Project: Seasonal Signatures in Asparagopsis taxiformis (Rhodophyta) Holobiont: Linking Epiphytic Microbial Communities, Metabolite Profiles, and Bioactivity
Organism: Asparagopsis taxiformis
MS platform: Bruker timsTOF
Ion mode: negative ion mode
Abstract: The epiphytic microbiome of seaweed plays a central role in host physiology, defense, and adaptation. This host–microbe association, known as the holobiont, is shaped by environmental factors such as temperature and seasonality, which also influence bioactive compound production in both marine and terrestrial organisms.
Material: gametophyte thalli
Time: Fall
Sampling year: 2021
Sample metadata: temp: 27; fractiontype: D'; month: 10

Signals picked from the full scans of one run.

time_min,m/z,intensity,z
7.34,604.6459,2.0e4,1
7.34,602.6474,1.2e4,-
7.34,608.6418,1.0e4,-
7.36,172.8430,1.0e4,-
7.38,283.2278,1.5e4,1
7.42,419.3526,1.3e4,1
7.44,339.2000,1.9e4,1
7.50,213.1859,2.3e4,1
7.52,662.6146,1.2e4,-
7.52,664.6121,1.1e4,-
7.55,726.5275,1.2e4,-
7.55,724.5297,8.9e3,-
7.55,728.5255,7.9e3,-
7.60,297.2435,3.0e4,1
7.60,337.2383,1.4e4,1
7.62,377.1693,2.2e4,1
7.62,399.1512,1.2e4,1
7.65,345.2467,4.5e5,1
7.65,764.7930,1.9e4,1
7.65,762.7950,1.1e4,-
7.67,393.2643,1.6e4,1
7.67,367.2284,1.0e4,1
7.69,473.2822,1.3e4,1
7.75,299.2016,8.3e4,1
7.79,568.8552,8.3e3,-
7.82,503.0656,9.0e3,-
7.82,331.2314,7.8e3,-
7.84,351.2175,9.7e3,-
7.87,233.1547,7.0e4,1
7.87,239.2018,1.2e4,-
7.87,389.2186,1.1e4,1
7.90,255.2330,8.4e4,1
7.90,391.2488,7.3e3,-
7.92,590.6667,2.7e4,1
7.92,588.6684,1.5e4,1
7.92,594.6626,1.5e4,-
7.96,512.7559,1.2e4,-
7.96,359.2624,7.6e3,1
7.99,227.2016,7.2e6,1
7.99,557.4966,1.8e4,1
7.99,309.2047,1.3e4,-
7.99,477.3920,1.1e4,-
7.99,267.1942,8.7e3,-
7.99,295.1889,8.3e3,-
7.99,227.6528,8.0e3,-
7.99,510.7577,7.9e3,-
7.99,227.4143,7.6e3,-
7.99,227.4222,7.3e3,-
8.02,638.5127,9.5e3,-
8.02,160.8430,9.1e3,-
8.02,636.5149,7.4e3,-
8.04,253.2174,4.4e4,1
8.04,694.5197,9.3e3,1
8.07,411.1402,2.4e4,-
8.07,353.2334,1.7e4,1
8.07,433.1219,1.4e4,-
8.07,696.5179,1.2e4,-
8.07,698.5158,8.6e3,-
8.07,686.9008,7.7e3,1
8.10,393.2644,1.1e4,1
8.10,250.1450,8.0e3,-
8.18,341.2340,1.0e4,1
8.25,479.3048,9.5e3,1
8.25,419.2837,7.8e3,-
8.28,205.1599,9.5e5,1
8.28,311.2595,2.3e4,1
8.30,281.2488,2.2e4,1
8.30,772.5167,8.3e3,-
8.33,253.2174,2.2e5,1
8.35,291.1964,1.7e4,-
8.38,505.3525,7.8e3,1
8.40,373.2781,2.7e4,1
8.43,413.0517,5.5e4,1
8.43,411.0539,3.1e4,1
8.43,379.2754,1.7e4,1
8.43,435.0338,1.3e4,1
8.43,449.0283,1.1e4,-
8.43,471.0102,8.4e3,-
8.43,451.0260,7.5e3,-
8.45,405.2682,2.6e4,1
8.48,241.2174,4.4e5,1
8.48,726.5294,1.0e4,-
8.48,596.8869,9.1e3,-
8.48,728.5272,7.4e3,-
8.53,353.3063,3.7e4,1
8.53,509.3037,7.3e3,-
8.55,279.2332,5.5e4,1
8.64,301.2176,3.4e4,1
8.71,359.2626,1.5e4,1
8.71,439.3065,9.0e3,1
8.75,412.3428,1.4e4,-
8.75,352.3218,1.2e4,-
8.78,267.2330,3.5e4,1
8.78,351.2904,1.9e4,1
8.83,622.9023,1.5e4,1
8.83,620.9043,1.1e4,1
8.93,439.1713,4.2e4,1
8.93,256.1209,1.2e4,-
8.93,256.0970,1.1e4,-
8.93,256.3619,9.3e3,-
